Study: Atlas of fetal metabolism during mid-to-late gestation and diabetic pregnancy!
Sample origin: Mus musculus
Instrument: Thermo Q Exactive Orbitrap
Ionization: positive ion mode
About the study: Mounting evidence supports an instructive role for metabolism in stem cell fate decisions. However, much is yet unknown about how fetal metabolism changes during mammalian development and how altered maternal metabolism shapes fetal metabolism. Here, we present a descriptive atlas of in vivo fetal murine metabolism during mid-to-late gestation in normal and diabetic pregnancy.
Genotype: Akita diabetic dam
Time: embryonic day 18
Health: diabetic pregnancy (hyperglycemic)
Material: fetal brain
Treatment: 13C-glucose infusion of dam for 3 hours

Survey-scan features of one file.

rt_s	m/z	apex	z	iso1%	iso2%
1362	274.0562	1.6e4	-	-	-
1362	268.8926	1.5e4	-	-	-
1362	226.9359	1.3e4	-	-	-
1362	166.9747	1.1e4	-	-	-
1362	356.0049	9.6e3	-	-	-
1362	220.1817	8.8e3	-	-	-
1362	188.9412	5.1e3	-	-	-
1365	212.0596	6.4e4	-	-	-
1365	256.0583	3.9e4	-	-	-
1365	212.0330	1.8e4	-	-	-
1365	126.0525	1.6e4	-	-	-
1365	296.0506	1.1e4	-	-	-
1365	202.0682	9.4e3	-	-	-
1368	214.0985	7.5e4	1	11	-
1368	212.0149	5.3e4	-	-	-
1368	257.1528	5.0e4	-	-	-
1368	212.1030	4.2e4	-	-	-
1368	212.1083	2.1e4	-	-	-
1368	452.8798	2.1e4	-	-	-
1368	173.1282	1.6e4	-	-	-
1368	212.1112	1.4e4	-	-	-
1368	274.9306	1.0e4	-	-	-
1368	428.2743	9.2e3	-	-	-
1368	194.0977	9.1e3	-	-	-
1368	352.9705	7.7e3	-	-	-
1372	432.2369	1.1e5	1	29	-
1372	212.0840	6.6e4	-	-	-
1372	415.2103	6.0e4	1	34	-
1372	212.1052	5.1e4	-	-	-
1372	332.2785	4.9e4	-	-	-
1372	304.2474	4.1e4	-	-	-
1372	315.2521	3.6e4	-	-	-
1372	318.2994	3.5e4	-	-	-
1372	284.1960	3.2e4	-	-	-
1372	249.1848	2.0e4	-	-	-
1372	394.3517	1.8e4	-	-	-
1372	306.2993	1.8e4	-	-	-
1372	350.3255	1.8e4	-	-	-
1372	438.3776	1.7e4	-	-	-
1372	299.2573	1.5e4	-	-	-
1372	122.0812	1.5e4	-	-	-
1372	331.0013	1.4e4	-	-	-
1372	408.3673	1.4e4	-	-	-
1372	273.2530	1.3e4	-	-	-
1372	292.2837	1.1e4	-	-	-
1372	287.2209	1.1e4	-	-	-
1372	283.2624	1.1e4	-	-	-
1372	344.0336	1.1e4	-	-	-
1372	399.2497	1.0e4	-	-	-
1372	221.0166	1.0e4	-	-	-
1372	388.2106	9.8e3	-	-	-
1372	424.3621	9.7e3	-	-	-
1372	267.1711	9.4e3	-	-	-
1372	316.1872	9.0e3	-	-	-
1372	264.2526	8.5e3	-	-	-
1375	149.0231	1.6e5	1	8	-
1375	447.9133	1.4e5	-	-	-
1375	449.9106	1.1e5	-	-	-
1375	430.8869	9.4e4	-	-	-
1375	278.2107	8.6e4	1	19	-
1375	432.8841	8.2e4	-	-	-
1375	445.9164	6.2e4	-	-	-
1375	212.0108	6.0e4	-	-	-
1375	272.2578	5.2e4	-	-	-
1375	428.8900	5.2e4	-	-	-
1375	330.1690	4.7e4	1	21	-
1375	205.0856	4.5e4	-	-	-
1375	224.2004	4.4e4	-	-	-
1375	451.9075	4.0e4	-	-	-
1375	295.2372	3.9e4	-	-	-
1375	195.0875	3.8e4	-	-	-
1375	300.2889	3.7e4	-	-	-
1375	406.2213	3.5e4	1	23	-
1375	258.2421	3.4e4	-	-	-
1375	258.2057	3.4e4	-	-	-
1375	288.2525	3.1e4	-	-	-
1375	211.1690	2.9e4	-	-	-
1375	244.2264	2.9e4	-	-	-
1375	330.2165	2.8e4	-	-	-
1375	434.8809	2.7e4	-	-	-
1375	353.2653	2.6e4	-	-	-
1375	267.2057	2.6e4	-	-	-
1375	212.0809	2.5e4	-	-	-
1375	375.9363	2.4e4	-	-	-
1375	400.8866	2.4e4	-	-	-
1375	297.1589	2.3e4	-	-	-
1375	222.1484	2.1e4	-	-	-
1375	381.2964	2.1e4	-	-	-
1375	313.9824	2.1e4	-	-	-
1375	318.9380	1.9e4	-	-	-
1375	262.2372	1.9e4	-	-	-
1375	313.1893	1.9e4	-	-	-
1375	177.0544	1.9e4	-	-	-
1375	353.2060	1.9e4	-	-	-
1375	370.9810	1.9e4	-	-	-
1375	310.2003	1.8e4	-	-	-
1375	545.9977	1.8e4	-	-	-
1375	212.1173	1.8e4	-	-	-
1375	373.9441	1.8e4	-	-	-
1375	268.1900	1.8e4	-	-	-
1375	316.2837	1.7e4	-	-	-
1375	212.0749	1.7e4	-	-	-
1375	242.2108	1.5e4	-	-	-
1375	193.1584	1.5e4	-	-	-
1375	376.3411	1.5e4	-	-	-
1375	328.2010	1.5e4	-	-	-
1375	336.3251	1.5e4	-	-	-
1375	240.1954	1.4e4	-	-	-
1375	246.1956	1.4e4	-	-	-
1375	255.2314	1.4e4	-	-	-
1375	335.1566	1.3e4	-	-	-
1375	230.2108	1.3e4	-	-	-
1375	380.3360	1.3e4	-	-	-
1375	236.1637	1.3e4	-	-	-
1375	286.2734	1.3e4	-	-	-
1375	201.1847	1.3e4	-	-	-
1375	223.1686	1.2e4	-	-	-
1375	293.2215	1.2e4	-	-	-
1375	285.2162	1.1e4	-	-	-
1375	294.2056	1.1e4	-	-	-
1375	251.1270	1.1e4	-	-	-
1375	541.0419	1.1e4	-	-	-
1375	270.2421	1.0e4	-	-	-
1375	232.1902	1.0e4	-	-	-
1375	331.2006	1.0e4	-	-	-
1375	270.2785	9.5e3	-	-	-
1375	237.1846	8.9e3	-	-	-
1375	188.1643	8.6e3	-	-	-
1375	241.2158	8.4e3	-	-	-
1375	421.1723	7.6e3	-	-	-
1378	400.2431	1.9e5	1	21	-
1378	338.3407	1.4e5	1	24	-
1378	238.1796	1.2e5	1	13	-
1378	117.0700	1.1e5	1	11	-
1378	250.1796	9.1e4	1	18	-
1378	158.1537	7.7e4	-	-	-
1378	228.2317	7.2e4	-	-	-
1378	212.0864	5.9e4	-	-	-
1378	200.2006	5.0e4	-	-	-
1378	405.1985	4.7e4	-	-	-
1378	200.1642	4.6e4	-	-	-
1378	214.1796	4.5e4	-	-	-
1378	172.1693	4.3e4	-	-	-
1378	220.1691	3.7e4	-	-	-
1378	315.1575	3.6e4	-	-	-
1378	186.1850	3.5e4	-	-	-
1378	223.0960	3.0e4	-	-	-
1378	231.1158	3.0e4	-	-	-
1378	225.1955	2.8e4	-	-	-
1378	423.2479	2.8e4	-	-	-
1378	256.2264	2.7e4	-	-	-
1378	370.2325	2.5e4	-	-	-
1378	214.2162	2.4e4	-	-	-
1378	216.1955	2.1e4	-	-	-
1378	198.1850	2.1e4	-	-	-
1378	242.2470	2.0e4	-	-	-
1378	186.1486	2.0e4	-	-	-
1378	680.4782	1.9e4	-	-	-
1378	222.1845	1.9e4	-	-	-
1378	261.1589	1.9e4	-	-	-
1378	212.1145	1.9e4	-	-	-
1378	241.0851	1.9e4	-	-	-
1378	226.1795	1.9e4	-	-	-
1378	219.0984	1.8e4	-	-	-
1378	212.0537	1.8e4	-	-	-
1378	177.1270	1.8e4	-	-	-
1378	384.2201	1.8e4	-	-	-
1378	355.3670	1.7e4	-	-	-
1378	144.1381	1.7e4	-	-	-
1378	251.1752	1.6e4	-	-	-
1378	166.0860	1.6e4	-	-	-
1378	212.1385	1.6e4	-	-	-
1378	162.1122	1.5e4	-	-	-
1378	194.1536	1.5e4	-	-	-
1378	286.2006	1.5e4	-	-	-
1378	257.2215	1.4e4	-	-	-
1378	161.0958	1.4e4	-	-	-
1378	336.1796	1.4e4	-	-	-
1378	184.1330	1.4e4	-	-	-
1378	174.1486	1.4e4	-	-	-
1378	201.1592	1.4e4	-	-	-
1378	234.1849	1.3e4	-	-	-
1378	269.1848	1.3e4	-	-	-
1378	163.0750	1.2e4	-	-	-
1378	243.1372	1.2e4	-	-	-
1378	265.1904	1.2e4	-	-	-
1378	453.9018	1.2e4	-	-	-
1378	218.1534	1.1e4	-	-	-
1378	146.1173	1.1e4	-	-	-
1378	170.1537	1.1e4	-	-	-
1378	208.1692	1.1e4	-	-	-
1378	179.1063	1.0e4	-	-	-
1378	147.1126	9.8e3	-	-	-
1378	149.0595	8.2e3	-	-	-
1378	445.1638	7.9e3	-	-	-
1378	242.1745	7.5e3	-	-	-
1382	249.1955	1.5e5	1	17	-
1382	256.2628	1.1e5	1	20	-
1382	236.0731	6.4e4	-	-	-
1382	210.1851	6.3e4	-	-	-
1382	169.1333	6.2e4	-	-	-
1382	188.9574	5.1e4	-	-	-
1382	190.9570	4.5e4	-	-	-
1382	151.0864	3.2e4	-	-	-
1382	227.2113	2.7e4	-	-	-
1382	180.1015	2.7e4	-	-	-
1382	181.1332	2.6e4	-	-	-
1382	223.1800	2.4e4	-	-	-
1382	396.9148	2.2e4	-	-	-
1382	219.0469	1.8e4	-	-	-
1382	284.2940	1.8e4	-	-	-
1382	165.1020	1.7e4	-	-	-
1382	156.1380	1.7e4	-	-	-
1382	226.1219	1.5e4	-	-	-
1382	230.1171	1.5e4	-	-	-
1382	433.3557	1.4e4	-	-	-
1382	182.1172	1.2e4	-	-	-
1382	154.1223	1.2e4	-	-	-
1382	147.0801	1.2e4	-	-	-
1382	247.1798	1.0e4	-	-	-
1382	168.1380	1.0e4	-	-	-
1382	171.1201	7.3e3	-	-	-
1385	236.2004	2.9e4	-	-	-
1385	391.9592	2.3e4	-	-	-
1385	250.9872	2.1e4	-	-	-
1385	162.0911	1.6e4	-	-	-
1385	245.2006	1.4e4	-	-	-
1385	136.0755	1.2e4	-	-	-
1385	313.3202	1.0e4	-	-	-
1385	164.1068	9.5e3	-	-	-
1385	250.1906	7.5e3	-	-	-
1388	220.1326	1.1e5	1	14	-
1388	202.1223	9.6e4	1	11	-
1388	158.0961	2.5e4	-	-	-
1388	132.0766	2.1e4	-	-	-
1388	181.1696	2.0e4	-	-	-
1388	147.0761	1.9e4	-	-	-
1388	195.1853	1.6e4	-	-	-
1388	139.1227	1.0e4	-	-	-
1388	164.9703	8.9e3	-	-	-
1388	208.9341	6.6e3	-	-	-
1388	614.5698	6.2e3	-	-	-
1392	218.2109	7.2e4	1	12	-
1392	122.0600	5.9e4	-	-	-
1392	308.0901	2.0e4	-	-	-
1392	226.1586	1.5e4	-	-	-
1392	144.0805	1.5e4	-	-	-
1392	198.0910	1.2e4	-	-	-
1392	195.1127	9.9e3	-	-	-
1392	89.0713	4.9e3	-	-	-
1395	184.1692	1.8e4	-	-	-
1395	219.1486	8.6e3	-	-	-
1395	234.0906	5.2e3	-	-	-
1395	171.1045	4.6e3	-	-	-
1395	174.0006	4.5e3	-	-	-
1399	147.0550	5.9e3	-	-	-
1399	134.0446	4.3e3	-	-	-
1402	138.0660	1.6e4	-	-	-
1402	186.9521	8.8e3	-	-	-
1402	104.0988	3.8e3	-	-	-
1406	295.9718	7.4e3	-	-	-
1406	136.1119	7.1e3	-	-	-
1406	500.8883	3.6e3	-	-	-
1409	212.0240	5.3e3	-	-	-
1409	642.6011	4.5e3	-	-	-
1409	170.9970	3.7e3	-	-	-
1409	138.0546	3.6e3	-	-	-
1409	518.8987	3.5e3	-	-	-
1413	181.9967	9.2e3	-	-	-
1413	151.0322	6.5e3	-	-	-
1413	469.9364	3.5e3	-	-	-
1416	270.3145	7.8e3	-	-	-
1416	198.0077	5.6e3	-	-	-
1416	194.0048	5.1e3	-	-	-
1416	299.3045	4.5e3	-	-	-
1416	239.2359	4.1e3	-	-	-
1416	285.1796	3.8e3	-	-	-
1416	371.0280	3.7e3	-	-	-
1416	243.2867	3.7e3	-	-	-
1416	224.0909	3.4e3	-	-	-
1420	178.9858	4.1e4	-	-	-
1420	298.3458	6.3e3	-	-	-
1420	217.0815	5.6e3	-	-	-
1420	183.9921	4.1e3	-	-	-
1423	214.2523	1.8e4	-	-	-
1423	392.9587	5.2e3	-	-	-
1423	196.9946	4.1e3	-	-	-
1427	193.0015	7.3e4	-	-	-
1427	242.2834	2.1e4	-	-	-
1427	200.9677	1.5e4	-	-	-
1427	207.0171	1.0e4	-	-	-
1427	202.9631	5.5e3	-	-	-
1427	224.1278	3.5e3	-	-	-
1427	274.1750	3.4e3	-	-	-
1431	194.9969	2.7e4	-	-	-
1431	210.0279	1.1e4	-	-	-
1431	169.0015	1.0e4	-	-	-
1431	214.9831	8.9e3	-	-	-
1431	171.0885	5.9e3	-	-	-
1431	140.0703	3.3e3	-	-	-
1434	180.9812	1.7e4	-	-	-
1434	196.0124	1.3e4	-	-	-
1438	230.1300	3.6e3	-	-	-
1442	327.1691	3.7e3	-	-	-
1442	181.0140	3.5e3	-	-	-
1453	244.2626	4.5e3	-	-	-
1460	495.9328	4.9e3	-	-	-
1460	209.0123	3.8e3	-	-	-
1460	154.1222	3.5e3	-	-	-
1460	462.1444	3.4e3	-	-	-
1467	212.0125	2.9e4	-	-	-
1467	269.2100	4.4e3	-	-	-
1467	344.0332	3.6e3	-	-	-
1470	239.1282	4.9e3	-	-	-
1470	280.1533	3.6e3	-	-	-
1470	257.2210	3.3e3	-	-	-
1474	347.1951	3.3e3	-	-	-
1478	361.2108	3.9e3	-	-	-
1478	306.2989	3.8e3	-	-	-
1478	73.0654	3.6e3	-	-	-
1481	164.1359	4.3e3	-	-	-
1481	513.9433	4.3e3	-	-	-
1481	331.1722	3.8e3	-	-	-
1481	346.0305	3.7e3	-	-	-
1485	326.2063	3.9e3	-	-	-
1489	144.0806	3.7e3	-	-	-
1489	330.2160	3.6e3	-	-	-
1492	268.1897	4.8e3	-	-	-
1492	385.1456	4.1e3	-	-	-
1492	194.1285	3.9e3	-	-	-
1492	285.1796	3.9e3	-	-	-
1496	324.1430	4.2e3	-	-	-
1496	201.1480	3.6e3	-	-	-
1499	213.0941	1.2e4	-	-	-
1499	258.2783	5.8e3	-	-	-
1499	171.1050	5.6e3	-	-	-
1499	268.1030	4.6e3	-	-	-
1499	253.1469	4.2e3	-	-	-
1499	226.0972	3.9e3	-	-	-
1499	141.0655	3.4e3	-	-	-
1499	310.2000	3.4e3	-	-	-
1499	208.1621	3.4e3	-	-	-
1503	212.1753	3.2e4	-	-	-
1503	171.1708	1.1e4	-	-	-
1503	380.3356	3.9e3	-	-	-
1506	408.3669	4.5e3	-	-	-
1506	294.1325	4.4e3	-	-	-
1514	409.2431	7.4e3	-	-	-
1514	138.0547	3.6e3	-	-	-
1514	224.0909	3.5e3	-	-	-
1525	230.2472	5.6e4	1	16	-
1528	331.1849	4.4e3	-	-	-
1528	287.2207	4.0e3	-	-	-
1532	212.1782	2.9e4	-	-	-
1532	212.0805	1.2e4	-	-	-
1532	199.0964	3.7e3	-	-	-
1532	361.1741	3.7e3	-	-	-
1535	171.1198	7.0e3	-	-	-
1535	468.3877	4.4e3	-	-	-
1539	304.2988	1.4e4	-	-	-
1539	194.1536	7.9e3	-	-	-
1539	341.2169	4.8e3	-	-	-
1539	229.1261	4.3e3	-	-	-
1539	452.3932	4.3e3	-	-	-
1539	410.1829	4.2e3	-	-	-
1539	115.0697	4.1e3	-	-	-
1539	205.1178	4.0e3	-	-	-
1543	268.1534	4.7e3	-	-	-
1543	247.2258	4.6e3	-	-	-
1543	385.1455	3.5e3	-	-	-
1546	171.1048	6.6e3	-	-	-
1546	177.1481	4.5e3	-	-	-
1546	179.1062	4.3e3	-	-	-
1546	134.0807	4.0e3	-	-	-
1546	333.1882	3.7e3	-	-	-
1550	149.0595	3.8e3	-	-	-
1550	194.1286	3.7e3	-	-	-
1553	202.2160	2.4e4	-	-	-
1553	212.1044	2.3e4	-	-	-
1553	170.0810	3.9e3	-	-	-
1557	212.1039	1.8e4	-	-	-
1557	327.0768	5.4e3	-	-	-
1557	174.1485	4.3e3	-	-	-
1557	242.1744	4.0e3	-	-	-
1557	126.0742	3.4e3	-	-	-
1560	212.0588	2.4e4	-	-	-
1560	201.1480	4.0e3	-	-	-
1564	212.1271	3.1e4	-	-	-
1564	490.9786	6.5e3	-	-	-
1564	209.0595	3.7e3	-	-	-
1564	190.1435	3.7e3	-	-	-
1567	344.0332	4.3e3	-	-	-
1571	212.1751	4.9e4	-	-	-
1571	171.1728	1.5e4	-	-	-
1575	228.2679	7.6e3	-	-	-
1575	212.1111	6.3e3	-	-	-
1575	171.1061	5.8e3	-	-	-
1575	157.1333	4.4e3	-	-	-
1575	241.2157	4.2e3	-	-	-
1575	193.1583	3.9e3	-	-	-
